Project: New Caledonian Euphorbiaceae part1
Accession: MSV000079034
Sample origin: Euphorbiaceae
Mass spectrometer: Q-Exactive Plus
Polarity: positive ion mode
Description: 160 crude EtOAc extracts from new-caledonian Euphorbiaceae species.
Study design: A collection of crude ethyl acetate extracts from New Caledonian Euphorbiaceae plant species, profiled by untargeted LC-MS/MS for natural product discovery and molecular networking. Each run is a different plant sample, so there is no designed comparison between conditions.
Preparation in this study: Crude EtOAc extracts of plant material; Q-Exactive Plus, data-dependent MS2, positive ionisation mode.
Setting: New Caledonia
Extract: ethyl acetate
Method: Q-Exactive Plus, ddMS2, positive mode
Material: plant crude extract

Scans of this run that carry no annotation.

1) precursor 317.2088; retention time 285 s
    317.2086; 999
    60.0451; 159
    280.2655; 21
    67.0548; 18
    122.8449; 18
    173.1573; 17
    261.0119; 17
    55.0422; 16

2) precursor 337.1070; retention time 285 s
    131.0491; 999
    161.0595; 733
    135.0439; 456
    261.0905; 395
    289.0854; 336
    337.1058; 143
    319.0956; 135
    177.0546; 92
    231.0798; 87
    176.0466; 80
    259.0747; 64
    147.0437; 59
    163.0386; 58
    262.0943; 50

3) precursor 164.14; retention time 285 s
    164.1431; 999
    113.9638; 703
    131.9741; 207
    72.9376; 177
    90.9480; 94
    100.0244; 32
    119.0494; 29
    107.0491; 23
    55.9349; 22
    115.9428; 21
    84.9600; 20
    123.9547; 19
    107.0854; 18
    133.9531; 17

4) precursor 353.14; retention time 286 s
    135.0439; 999
    321.1091; 471
    136.0518; 384
    173.0594; 266
    131.0496; 133
    218.0573; 104
    162.0673; 80
    249.0887; 77
    161.0593; 61
    192.0418; 60
    93.0703; 58
    322.1129; 54
    160.0517; 35
    237.0891; 33

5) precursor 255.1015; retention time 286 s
    255.1011; 999
    175.0387; 603
    199.0386; 492
    213.0546; 122
    93.0701; 121
    72.0812; 85
    81.0703; 74
    163.0389; 70
    200.0423; 39
    176.0420; 37
    69.0704; 35
    189.0545; 32
    201.0542; 31
    95.0857; 14

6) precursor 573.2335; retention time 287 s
    105.0337; 999
    201.1273; 274
    229.1223; 237
    247.1331; 93
    183.1168; 92
    211.1113; 91
    173.1320; 83
    95.0491; 62
    219.1377; 55
    333.1720; 49
    187.1117; 47
    322.0848; 43
    246.1474; 43
    241.1586; 42

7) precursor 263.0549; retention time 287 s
    248.0312; 999
    263.0546; 732
    230.0205; 150
    233.0079; 149
    220.0363; 133
    174.0307; 119
    249.0349; 82
    192.0412; 64
    190.0255; 63
    205.0122; 36
    166.0499; 33
    123.0439; 28

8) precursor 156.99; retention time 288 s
    115.9642; 999
    125.0025; 468
    106.9922; 298
    74.9380; 289
    133.9745; 232
    97.0079; 128
    92.9484; 100
    78.9975; 49
    110.0715; 26
    72.9376; 26
    126.9555; 21
    113.9639; 20

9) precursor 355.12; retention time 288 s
    135.0439; 999
    131.0493; 217
    308.8987; 108
    136.0468; 106
    161.0593; 97
    149.0231; 91
    289.0853; 30
    261.0917; 29
    173.0586; 26
    276.8727; 22
    93.0702; 22

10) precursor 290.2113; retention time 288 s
    165.1146; 999
    107.0857; 732
    79.0547; 623
    72.0813; 429
    131.0855; 312
    117.0699; 288
    71.0735; 273
    93.0702; 269
    91.0545; 232
    145.1009; 223
    81.0702; 165
    105.0701; 157
    67.0549; 149
    55.0549; 139

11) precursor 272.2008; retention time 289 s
    165.1147; 999
    107.0858; 507
    79.0547; 490
    71.0735; 296
    131.0856; 248
    94.0417; 180
    93.0702; 177
    117.0700; 166
    145.1010; 145
    91.0546; 144
    72.0813; 143
    105.0702; 124
    272.2001; 116
    133.1012; 115

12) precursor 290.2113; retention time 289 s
    165.1147; 999
    107.0857; 802
    79.0547; 793
    72.0813; 494
    131.0854; 381
    117.0700; 315
    71.0735; 281
    93.0702; 266
    145.1011; 213
    91.0546; 212
    166.1181; 206
    105.0701; 191
    67.0547; 164
    94.0416; 158

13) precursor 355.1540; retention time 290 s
    135.0439; 999
    133.0648; 291
    173.0594; 286
    161.0597; 245
    131.0493; 183
    308.9000; 160
    187.0746; 156
    186.0672; 112
    149.0592; 48
    105.0701; 47
    174.0638; 39
    145.0639; 34
    102.0732; 27
    136.0480; 27

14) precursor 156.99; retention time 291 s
    115.9642; 999
    125.0026; 457
    74.9381; 307
    106.9922; 290
    133.9746; 236
    97.0079; 134
    92.9485; 100
    78.9975; 50
    110.0716; 31
    72.9377; 24
    113.9639; 22
    126.9554; 21
    114.9666; 20
    116.9718; 20

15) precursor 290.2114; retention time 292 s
    165.1148; 999
    107.0858; 693
    79.0548; 657
    72.0814; 433
    131.0856; 349
    117.0701; 241
    71.0736; 239
    93.0703; 219
    145.1011; 182
    91.0546; 175
    105.0702; 135
    94.0417; 131
    67.0548; 110
    81.0703; 108

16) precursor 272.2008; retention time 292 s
    165.1146; 999
    79.0547; 560
    107.0857; 556
    71.0735; 314
    131.0854; 268
    94.0416; 203
    117.0699; 202
    93.0702; 186
    72.0813; 161
    91.0545; 161
    145.1010; 147
    105.0701; 128
    272.2003; 114
    133.1010; 111

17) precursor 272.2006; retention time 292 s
    165.1146; 999
    79.0547; 660
    107.0857; 570
    71.0735; 361
    131.0854; 255
    94.0416; 221
    117.0700; 210
    93.0702; 197
    91.0545; 195
    166.1181; 178
    72.0812; 162
    105.0701; 136
    145.1010; 130
    95.0496; 127

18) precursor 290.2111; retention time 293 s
    165.1148; 999
    107.0858; 810
    79.0547; 750
    72.0813; 505
    131.0856; 364
    71.0735; 304
    117.0701; 281
    93.0703; 227
    166.1183; 222
    91.0546; 202
    145.1011; 192
    94.0417; 175
    105.0702; 160
    67.0548; 142

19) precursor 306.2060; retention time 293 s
    288.1956; 999
    131.0856; 927
    72.0814; 667
    81.0703; 510
    165.1148; 429
    171.1168; 378
    117.0701; 333
    147.1169; 262
    105.0701; 243
    129.0700; 230
    98.0604; 199
    159.0804; 199
    145.1012; 193
    91.0546; 170

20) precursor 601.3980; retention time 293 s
    312.1935; 999
    205.1073; 395
    313.1972; 113
    139.0607; 36
    111.0658; 21
    206.1116; 20

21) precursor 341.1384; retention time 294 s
    135.0441; 999
    341.1382; 458
    149.0597; 213
    173.0597; 155
    133.0650; 150
    187.0751; 135
    161.0598; 126
    136.0526; 120
    131.0493; 94
    326.1135; 66
    157.0647; 55
    204.0780; 54
    134.0364; 47
    174.0648; 39

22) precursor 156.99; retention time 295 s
    115.9643; 999
    125.0026; 398
    74.9381; 280
    106.9922; 272
    133.9746; 222
    97.0079; 112
    92.9485; 96
    78.9975; 46
    113.9640; 23
    72.9377; 21
    110.0715; 21
    126.9555; 21

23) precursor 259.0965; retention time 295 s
    259.0963; 999
    217.0495; 438
    189.0546; 350
    205.0495; 300
    217.0845; 154
    244.0728; 87
    231.0657; 78
    231.1008; 68
    91.0546; 50
    67.0548; 50
    203.0699; 47
    218.0531; 45
    105.0701; 42
    165.1149; 41

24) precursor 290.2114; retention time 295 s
    165.1146; 999
    107.0857; 759
    79.0547; 674
    72.0813; 434
    131.0854; 410
    117.0700; 310
    71.0735; 252
    93.0701; 246
    145.1007; 233
    91.0546; 218
    63.9655; 133
    81.0703; 128
    105.0705; 125
    173.1324; 121

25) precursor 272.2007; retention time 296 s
    165.1146; 999
    107.0857; 583
    79.0547; 561
    71.0735; 315
    131.0854; 235
    117.0699; 192
    94.0417; 184
    93.0701; 166
    91.0546; 159
    133.1012; 146
    72.0813; 137
    105.0700; 132
    145.1009; 128
    95.0495; 125

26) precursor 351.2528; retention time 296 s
    259.2053; 999
    147.1166; 943
    133.1011; 806
    93.0702; 778
    119.0856; 667
    107.0857; 655
    121.1012; 627
    135.1167; 617
    105.0700; 536
    81.0703; 535
    161.1323; 522
    95.0858; 488
    149.1324; 415
    79.0547; 402

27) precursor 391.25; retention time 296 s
    149.0232; 999
    71.0861; 136
    57.0706; 113
    150.0265; 39
    333.2028; 26

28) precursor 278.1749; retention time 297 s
    67.0548; 999
    207.1016; 956
    93.0703; 946
    149.0232; 877
    165.1145; 800
    107.0858; 729
    81.0703; 720
    91.0546; 692
    135.1169; 613
    121.1013; 609
    79.0547; 578
    95.0858; 531
    105.0699; 530
    143.0855; 510

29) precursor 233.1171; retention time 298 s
    203.1064; 999
    188.0829; 919
    233.1170; 603
    215.1067; 407
    218.0207; 334
    172.0879; 263
    205.1224; 259
    184.0881; 214
    200.0830; 206
    174.1037; 204
    189.0889; 162
    204.1102; 126
    173.0961; 84
    173.0593; 75

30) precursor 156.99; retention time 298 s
    115.9642; 999
    125.0025; 434
    74.9380; 293
    106.9922; 275
    133.9745; 233
    97.0079; 124
    92.9484; 98
    78.9974; 50
    110.0715; 25
    113.9638; 25
    72.9375; 24
    114.9653; 21

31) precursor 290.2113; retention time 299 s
    165.1147; 999
    107.0857; 908
    79.0547; 703
    72.0813; 352
    71.0735; 253
    131.0857; 176
    94.0417; 133
    93.0701; 127
    63.9660; 104
    105.0702; 101
    117.0701; 94
    91.0546; 93
    67.0547; 83
    95.0496; 78

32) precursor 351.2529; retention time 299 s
    259.2054; 999
    147.1167; 962
    133.1011; 760
    93.0702; 739
    119.0856; 709
    135.1167; 648
    107.0857; 634
    121.1012; 576
    105.0700; 572
    81.0703; 571
    161.1323; 516
    95.0858; 460
    149.1323; 395
    159.1166; 364

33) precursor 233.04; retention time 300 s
    218.0207; 999
    219.0238; 94
    203.1067; 64
    188.0825; 57
    215.1064; 31
    217.0139; 29
    205.1221; 24

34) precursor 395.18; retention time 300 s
    98.0970; 999
    311.1179; 583
    197.2016; 577
    377.3534; 252
    182.1545; 173
    312.1203; 45
    180.1751; 38
    395.1767; 37
    378.3575; 37
    57.0706; 35
    99.1003; 31
    198.1864; 28

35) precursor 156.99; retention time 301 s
    115.9642; 999
    125.0026; 383
    74.9380; 294
    106.9922; 260
    133.9746; 231
    97.0079; 125
    92.9484; 103
    78.9975; 40
    110.0714; 26
    113.9638; 22

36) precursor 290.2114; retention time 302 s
    165.1145; 999
    107.0855; 920
    79.0546; 746
    93.0701; 393
    131.0853; 354
    72.0813; 309
    145.1011; 287
    71.0734; 257
    117.0697; 236
    106.0866; 227
    67.0546; 222
    81.0702; 138
    88.0759; 134
    91.0546; 129

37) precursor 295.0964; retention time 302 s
    295.0961; 999
    213.0544; 206
    267.1011; 153
    239.1063; 42
    214.0579; 16
    211.1119; 16
    93.0703; 13
    81.0703; 13
    95.0857; 13
    83.0860; 12
    218.8675; 12
    185.0598; 7
    268.1051; 7
    69.0704; 6

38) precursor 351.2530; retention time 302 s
    259.2056; 999
    147.1166; 898
    133.1012; 847
    93.0702; 672
    121.1013; 643
    119.0856; 629
    135.1168; 615
    95.0859; 538
    105.0700; 529
    107.0857; 529
    81.0704; 485
    161.1324; 443
    67.0547; 422
    79.0546; 415

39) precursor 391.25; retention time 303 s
    149.0232; 999
    71.0861; 141
    57.0706; 116
    150.0267; 42
    391.2445; 37
    167.0336; 24

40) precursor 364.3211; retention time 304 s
    91.0546; 999
    256.2632; 536
    272.2581; 336
    364.3206; 292
    242.2476; 126
    88.0761; 72
    118.0864; 63
    257.2664; 56
    102.0914; 47
    86.0604; 38
    92.0577; 36
    273.2614; 31
    57.0705; 24
    254.2481; 24

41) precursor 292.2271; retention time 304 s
    119.0856; 999
    72.0813; 925
    131.0855; 840
    67.0548; 798
    91.0546; 637
    81.0703; 605
    95.0495; 539
    135.0805; 519
    133.1011; 512
    95.0858; 499
    69.0705; 465
    93.0702; 440
    105.0701; 439
    165.1147; 425

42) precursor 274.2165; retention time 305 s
    67.0548; 999
    119.0856; 903
    131.0855; 775
    91.0546; 678
    81.0704; 662
    165.1147; 616
    133.1011; 541
    95.0859; 530
    93.0702; 495
    105.0701; 486
    95.0495; 478
    69.0705; 445
    79.0547; 432
    135.0804; 383

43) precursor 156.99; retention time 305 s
    115.9642; 999
    125.0026; 385
    74.9381; 289
    106.9922; 242
    133.9746; 230
    97.0079; 116
    92.9485; 99
    78.9975; 46
    110.0715; 24
    113.9638; 21

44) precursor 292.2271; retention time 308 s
    119.0856; 999
    131.0854; 860
    67.0547; 828
    72.0813; 803
    81.0702; 732
    91.0545; 681
    105.0701; 639
    95.0858; 622
    95.0494; 611
    133.1010; 595
    69.0704; 535
    135.0801; 534
    93.0701; 519
    64.0215; 500

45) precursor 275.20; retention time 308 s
    105.0700; 999
    133.1011; 986
    119.0856; 933
    67.0547; 795
    91.0545; 728
    147.1166; 706
    275.1991; 704
    81.0702; 652
    95.0859; 550
    131.0854; 535
    93.0703; 506
    69.0704; 480
    79.0547; 416
    107.0857; 400

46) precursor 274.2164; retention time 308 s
    119.0856; 999
    133.1012; 853
    67.0548; 822
    91.0546; 762
    105.0701; 746
    81.0704; 691
    131.0855; 686
    147.1167; 531
    93.0701; 526
    95.0859; 521
    69.0704; 422
    107.0856; 412
    79.0547; 410
    135.0804; 343

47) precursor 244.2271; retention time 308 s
    62.0607; 999
    57.0706; 161
    227.2003; 109
    71.0861; 97
    95.0860; 88
    85.1016; 69
    109.1014; 61
    226.2161; 45
    233.8997; 44
    210.8838; 41
    238.8791; 36
    116.9721; 35
    81.0703; 33
    115.9644; 33

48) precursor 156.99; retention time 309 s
    115.9642; 999
    125.0025; 344
    74.9380; 285
    133.9745; 243
    106.9921; 207
    92.9484; 105
    97.0079; 99
    78.9975; 39
    110.0714; 23

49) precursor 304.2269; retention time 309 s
    107.0856; 999
    79.0547; 844
    131.0855; 468
    93.0703; 451
    117.0701; 388
    86.0969; 336
    145.1011; 315
    179.1306; 304
    105.0699; 250
    173.1323; 234
    91.0545; 187
    81.0703; 163
    208.8827; 145
    119.0857; 98

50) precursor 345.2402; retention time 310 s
    345.2394; 999
    95.0855; 46
    93.0704; 42
    121.1015; 40
    109.1009; 33
    114.0911; 33
    67.0549; 29
    167.1040; 27
    231.2760; 26
    81.9005; 26

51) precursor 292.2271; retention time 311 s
    119.0855; 999
    67.0548; 935
    72.0813; 910
    131.0854; 834
    81.0703; 719
    95.0495; 667
    69.0703; 600
    91.0546; 585
    133.1011; 551
    165.1146; 493
    93.0702; 452
    135.0801; 448
    109.1014; 436
    79.0548; 420

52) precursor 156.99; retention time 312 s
    115.9641; 999
    125.0025; 364
    74.9380; 293
    133.9745; 234
    106.9921; 233
    97.0079; 117
    92.9484; 105
    78.9974; 38
    110.0715; 21

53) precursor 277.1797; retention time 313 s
    137.0596; 999
    81.0702; 133
    111.0442; 121
    93.0701; 114
    135.1166; 112
    95.0859; 111
    121.1013; 110
    107.0858; 102
    69.0703; 63
    79.0546; 61
    67.0547; 57
    109.0650; 56
    119.0856; 49
    138.0628; 49

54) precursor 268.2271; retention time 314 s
    179.1429; 999
    81.0339; 578
    95.0495; 493
    97.1014; 483
    250.2161; 361
    72.0813; 332
    79.0547; 250
    95.0858; 232
    55.0549; 215
    107.0858; 188
    81.0702; 185
    161.1321; 173
    93.0700; 139
    67.0547; 131

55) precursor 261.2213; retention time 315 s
    93.0703; 999
    107.0858; 940
    121.1013; 927
    135.1168; 784
    261.2212; 762
    81.0704; 748
    149.1324; 705
    243.2106; 659
    95.0859; 643
    163.1481; 510
    79.0547; 495
    67.0548; 458
    109.1015; 355
    147.1168; 355

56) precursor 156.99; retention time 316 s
    115.9642; 999
    125.0025; 326
    74.9380; 281
    106.9922; 226
    133.9746; 222
    92.9484; 102
    97.0079; 95
    78.9975; 39
    110.0714; 20

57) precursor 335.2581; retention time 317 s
    81.0703; 999
    95.0858; 872
    67.0548; 570
    109.1014; 564
    135.1167; 456
    93.0702; 418
    121.1016; 381
    149.1325; 321
    107.0858; 311
    57.0341; 307
    335.2586; 297
    161.1326; 227
    69.0704; 221
    261.2214; 217

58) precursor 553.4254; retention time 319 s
    95.0859; 999
    81.0704; 788
    67.0548; 568
    109.1015; 548
    145.1012; 536
    119.0857; 506
    171.1167; 499
    107.0858; 494
    159.1168; 485
    131.0856; 484
    133.1012; 469
    185.1325; 467
    69.0705; 462
    553.4287; 452

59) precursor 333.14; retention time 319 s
    189.0057; 999
    315.1628; 844
    174.9901; 723
    185.0107; 463
    199.0263; 346
    131.0000; 324
    169.0158; 301
    177.0208; 264
    215.0210; 261
    140.9844; 256
    203.0210; 252
    201.0054; 238
    143.0005; 225
    183.0316; 222

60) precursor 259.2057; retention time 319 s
    159.1167; 999
    173.1325; 687
    133.1012; 586
    259.2055; 535
    145.1012; 517
    105.0701; 478
    119.0856; 447
    185.1326; 432
    147.1168; 412
    131.0856; 406
    117.0700; 351
    171.1166; 317
    199.1481; 274
    143.0854; 262

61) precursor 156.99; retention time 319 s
    115.9643; 999
    125.0026; 336
    74.9381; 308
    133.9747; 246
    106.9923; 202
    92.9485; 109
    97.0080; 94
    78.9976; 36
    110.0715; 24

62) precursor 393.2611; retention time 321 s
    98.0967; 999
    311.1169; 591
    182.1539; 155
    393.2603; 111
    63.9254; 82
    63.9292; 67
    95.0860; 36
    311.0804; 20

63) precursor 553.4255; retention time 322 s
    81.0704; 999
    95.0859; 988
    109.1014; 698
    171.1167; 695
    185.1324; 694
    159.1169; 689
    67.0548; 687
    145.1012; 682
    119.0857; 678
    107.0858; 632
    133.1011; 607
    93.0703; 537
    157.1010; 537
    121.1013; 482

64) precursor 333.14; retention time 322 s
    189.0055; 999
    174.9900; 743
    315.1630; 563
    185.0106; 482
    177.0206; 300
    169.0157; 298
    131.0002; 297
    199.0261; 293
    203.0210; 289
    201.0054; 231
    140.9846; 228
    155.0000; 217
    157.0158; 213
    215.0208; 213

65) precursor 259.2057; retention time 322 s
    159.1167; 999
    173.1324; 547
    133.1012; 542
    119.0857; 524
    145.1011; 522
    147.1168; 521
    259.2052; 442
    105.0702; 441
    185.1324; 392
    117.0701; 360
    131.0855; 349
    171.1167; 349
    143.0856; 337
    161.1323; 264

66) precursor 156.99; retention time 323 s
    115.9643; 999
    74.9381; 307
    125.0026; 292
    133.9747; 224
    106.9922; 176
    92.9485; 95
    97.0079; 76
    78.9975; 30
    110.0715; 22
    116.9731; 21

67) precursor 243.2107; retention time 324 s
    243.2106; 999
    187.1480; 449
    159.1167; 307
    173.1322; 303
    145.1010; 270
    201.1639; 230
    95.0859; 145
    161.1323; 140
    147.1166; 120
    109.1014; 115
    69.0704; 114
    131.0854; 111
    121.1014; 107
    107.0857; 105

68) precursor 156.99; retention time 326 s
    115.9642; 999
    74.9380; 308
    125.0025; 270
    133.9745; 239
    106.9921; 165
    92.9484; 111
    97.0079; 77
    78.9974; 28

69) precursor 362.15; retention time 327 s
    308.1639; 999
    344.1407; 356
    266.1173; 222
    309.1671; 137
    188.0700; 90
    362.1504; 66
    216.1012; 48
    345.1428; 44
    228.1020; 42
    176.0703; 42
    230.1170; 39
    267.1195; 30
    121.1015; 28

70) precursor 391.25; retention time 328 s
    149.0231; 999
    391.2454; 178
    71.0860; 135
    57.0706; 113
    150.0266; 35
    167.0340; 29

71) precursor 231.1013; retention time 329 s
    199.0750; 999
    171.0800; 872
    143.0852; 816
    173.0594; 770
    201.0905; 768
    141.0696; 519
    169.0644; 511
    187.0750; 444
    185.0592; 162
    157.0643; 156
    186.0675; 142
    149.0597; 132
    200.0783; 129
    143.0490; 119

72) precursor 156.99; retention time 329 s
    115.9641; 999
    74.9380; 295
    133.9744; 231
    125.0024; 218
    106.9921; 150
    92.9483; 103
    97.0078; 66
    78.9974; 26

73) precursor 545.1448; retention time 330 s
    459.1073; 999
    487.1017; 679
    471.1067; 416
    427.0808; 335
    445.0916; 289
    460.1117; 244
    429.0983; 242
    470.1000; 229
    456.0811; 209
    441.0988; 141
    545.1426; 113
    444.0844; 106
    428.0858; 83
    455.0747; 83

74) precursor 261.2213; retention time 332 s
    121.1012; 999
    95.0858; 929
    135.1167; 903
    107.0858; 902
    175.1480; 895
    243.2105; 667
    93.0702; 665
    147.1167; 647
    203.1792; 636
    81.0704; 584
    133.1012; 489
    119.0855; 467
    187.1481; 460
    173.1325; 456

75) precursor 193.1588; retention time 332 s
    109.0650; 999
    193.1586; 925
    135.1167; 903
    175.1480; 837
    107.0858; 485
    119.0856; 481
    93.0702; 441
    133.1011; 430
    109.1014; 352
    69.0704; 348
    123.1168; 338
    95.0859; 314
    137.0958; 311
    95.0495; 298

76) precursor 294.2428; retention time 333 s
    121.1013; 999
    69.0704; 804
    72.0813; 796
    93.0702; 765
    107.0857; 633
    79.0547; 606
    81.0339; 516
    276.2318; 498
    95.0859; 472
    67.0548; 469
    81.0704; 448
    205.1586; 412
    165.1147; 401
    135.0804; 376

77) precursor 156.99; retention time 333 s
    115.9642; 999
    74.9380; 301
    125.0026; 242
    133.9745; 233
    106.9922; 156
    92.9484; 102
    97.0079; 79
    78.9975; 25

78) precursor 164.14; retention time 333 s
    164.1432; 999
    113.9638; 626
    131.9742; 183
    72.9376; 168
    90.9481; 76
    107.0859; 25
    100.0244; 22
    147.0441; 21
    135.1040; 16
    71.9298; 15
    140.9725; 15
    99.9484; 14
    133.9538; 13

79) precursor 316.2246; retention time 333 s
    316.2250; 999
    81.0703; 131
    151.0754; 117
    205.1067; 91
    109.1017; 79
    60.0448; 74
    275.1655; 70
    119.0857; 64
    145.0452; 51
    187.1121; 49

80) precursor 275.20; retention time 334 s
    69.0705; 999
    93.0702; 937
    121.1013; 901
    107.0858; 815
    79.0547; 738
    67.0548; 626
    165.1147; 558
    81.0340; 544
    81.0703; 529
    95.0859; 474
    119.0857; 420
    131.0855; 406
    135.0805; 356
    91.0546; 350

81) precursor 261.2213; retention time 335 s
    203.1795; 999
    121.1013; 892
    95.0860; 811
    81.0702; 808
    147.1166; 768
    135.1167; 665
    107.0857; 661
    161.1321; 660
    243.2104; 657
    187.1480; 635
    69.0705; 573
    93.0702; 558
    109.1012; 386
    173.1325; 363

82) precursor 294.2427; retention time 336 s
    69.0704; 999
    121.1012; 999
    72.0813; 877
    107.0857; 866
    93.0702; 776
    79.0547; 725
    81.0703; 580
    81.0339; 562
    67.0549; 560
    95.0858; 543
    135.0805; 529
    205.1585; 528
    276.2317; 520
    165.1148; 435

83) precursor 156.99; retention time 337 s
    115.9642; 999
    74.9380; 302
    133.9746; 233
    125.0025; 202
    106.9921; 126
    92.9484; 108
    97.0079; 61

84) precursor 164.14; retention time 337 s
    164.1431; 999
    113.9638; 618
    131.9742; 184
    72.9376; 155
    90.9480; 72
    147.0438; 42
    100.0246; 31
    107.0855; 19
    140.9723; 18
    114.9662; 17
    135.1040; 16
    81.0703; 15
    95.0858; 14
    115.9432; 14

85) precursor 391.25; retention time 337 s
    149.0232; 999
    391.2455; 300
    71.0861; 129
    57.0705; 114
    150.0265; 38
    167.0331; 30

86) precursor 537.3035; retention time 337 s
    537.3024; 999
    203.0530; 65
    123.8778; 28
    96.9355; 26

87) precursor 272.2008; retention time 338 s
    165.1146; 999
    79.0547; 549
    107.0857; 522
    71.0735; 409
    131.0854; 236
    94.0416; 225
    93.0702; 216
    91.0546; 195
    133.1012; 169
    105.0699; 159
    145.1011; 150
    81.0704; 143
    72.0811; 141
    117.0700; 140

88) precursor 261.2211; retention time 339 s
    121.1011; 999
    93.0702; 862
    109.1013; 828
    107.0855; 796
    243.2113; 711
    203.1789; 686
    147.1164; 672
    95.0857; 616
    135.1164; 608
    69.0704; 598
    187.1476; 561
    119.0854; 520
    64.9096; 499
    215.1798; 496

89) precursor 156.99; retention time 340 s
    115.9642; 999
    74.9380; 300
    133.9745; 220
    125.0025; 210
    106.9921; 137
    92.9484; 105
    97.0079; 65
    78.9975; 23

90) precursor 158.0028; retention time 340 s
    115.9642; 999
    125.0026; 726
    117.9596; 704
    106.9922; 468
    74.9380; 372
    97.0079; 226
    133.9746; 216
    128.9508; 211
    76.9335; 206
    55.9351; 177
    135.9700; 149
    92.9485; 121
    135.9453; 103
    146.9612; 84

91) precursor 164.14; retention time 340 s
    164.1432; 999
    113.9638; 592
    131.9742; 184
    72.9376; 152
    90.9481; 69
    147.0437; 25
    100.0246; 23
    107.0859; 21
    81.0703; 18
    95.0859; 15
    114.9658; 14
    84.9601; 14
    55.9351; 12
